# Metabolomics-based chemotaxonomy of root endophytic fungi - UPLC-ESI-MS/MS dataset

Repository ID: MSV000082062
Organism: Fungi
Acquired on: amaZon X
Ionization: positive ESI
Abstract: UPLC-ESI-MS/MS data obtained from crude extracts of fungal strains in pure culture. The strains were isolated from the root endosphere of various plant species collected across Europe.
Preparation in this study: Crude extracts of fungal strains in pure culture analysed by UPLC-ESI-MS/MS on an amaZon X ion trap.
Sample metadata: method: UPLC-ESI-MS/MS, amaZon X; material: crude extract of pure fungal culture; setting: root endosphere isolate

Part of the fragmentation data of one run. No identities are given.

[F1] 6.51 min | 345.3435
m/z 191.0003: 8; m/z 205.0566: 6; m/z 231.1819: 6; m/z 257.0638: 19; m/z 269.1595: 5; m/z 285.0552: 11; m/z 299.0085: 7; m/z 301.0333: 10; m/z 303.0726: 31; m/z 313.0731: 100; m/z 314.0677: 19; m/z 325.0915: 49; m/z 326.0963: 26; m/z 327.1052: 14

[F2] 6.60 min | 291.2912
m/z 123.0619: 50; m/z 167.0112: 15; m/z 169.0363: 12; m/z 193.0222: 66; m/z 194.9648: 52; m/z 204.9923: 10; m/z 213.0289: 18; m/z 220.9809: 14; m/z 227.0566: 12; m/z 231.0531: 17; m/z 249.0663: 9; m/z 255.0604: 16; m/z 273.0548: 100; m/z 274.1246: 10

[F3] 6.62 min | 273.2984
m/z 105.1012: 6; m/z 181.0117: 4; m/z 189.0353: 10; m/z 192.9668: 100; m/z 194.0290: 7; m/z 205.0094: 66; m/z 205.9923: 7; m/z 212.9898: 4; m/z 227.1006: 23; m/z 229.0282: 6; m/z 230.9843: 8; m/z 245.0800: 44; m/z 246.0172: 6; m/z 255.0203: 30

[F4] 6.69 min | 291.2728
m/z 123.0568: 49; m/z 167.0152: 16; m/z 168.9676: 15; m/z 193.0102: 82; m/z 194.9948: 57; m/z 204.9841: 14; m/z 213.0989: 15; m/z 220.9466: 13; m/z 227.0571: 11; m/z 231.0279: 11; m/z 245.0651: 12; m/z 255.1036: 14; m/z 273.0580: 100; m/z 274.0221: 13

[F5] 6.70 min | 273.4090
m/z 177.0504: 6; m/z 178.9322: 10; m/z 193.0085: 100; m/z 193.9843: 6; m/z 205.0251: 39; m/z 206.0181: 5; m/z 227.0061: 19; m/z 228.0353: 6; m/z 229.0820: 6; m/z 230.9803: 11; m/z 245.0887: 29; m/z 246.1289: 5; m/z 255.0695: 30; m/z 256.0880: 7

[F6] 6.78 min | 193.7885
m/z 165.1354: 36; m/z 166.9262: 100

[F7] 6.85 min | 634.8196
m/z 345.0693: 14; m/z 437.9923: 48; m/z 439.0133: 17; m/z 536.0256: 100; m/z 536.9955: 29; m/z 571.0758: 13; m/z 589.0703: 25; m/z 590.1212: 12; m/z 591.0811: 21; m/z 592.1107: 11; m/z 615.0308: 34; m/z 616.0767: 11; m/z 617.0511: 33; m/z 618.0522: 12

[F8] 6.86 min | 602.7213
m/z 311.0396: 93; m/z 312.0397: 19; m/z 313.0737: 100; m/z 314.0559: 14

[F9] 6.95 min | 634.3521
m/z 437.9887: 43; m/z 438.9889: 12; m/z 485.0876: 7; m/z 520.0319: 5; m/z 534.0281: 6; m/z 534.9777: 5; m/z 536.0439: 100; m/z 536.9976: 26; m/z 538.0452: 9; m/z 591.1378: 16; m/z 598.0038: 5; m/z 616.0832: 5; m/z 617.0909: 21; m/z 618.1015: 9

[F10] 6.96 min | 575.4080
m/z 287.0034: 29; m/z 341.0560: 11; m/z 381.1388: 15; m/z 382.1368: 10; m/z 383.1075: 20; m/z 437.0600: 12; m/z 475.0601: 11; m/z 515.1497: 10; m/z 533.0769: 34; m/z 533.9412: 10; m/z 539.1182: 29; m/z 557.1012: 100; m/z 558.1074: 35; m/z 559.1669: 21

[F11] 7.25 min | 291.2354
m/z 123.0890: 46; m/z 151.0016: 12; m/z 166.9880: 13; m/z 169.0273: 11; m/z 193.0135: 57; m/z 195.0152: 48; m/z 204.9918: 15; m/z 213.0544: 15; m/z 220.9981: 9; m/z 231.0545: 11; m/z 245.0901: 13; m/z 255.0363: 12; m/z 273.0839: 100; m/z 274.0622: 10

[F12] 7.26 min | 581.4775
m/z 249.0521: 8; m/z 273.0883: 8; m/z 275.0841: 9; m/z 291.0362: 24; m/z 371.2320: 18; m/z 423.1330: 18; m/z 441.1680: 10; m/z 465.1447: 9; m/z 467.0843: 57; m/z 483.0909: 52; m/z 511.1566: 12; m/z 563.1261: 100; m/z 564.1416: 37; m/z 565.1011: 10
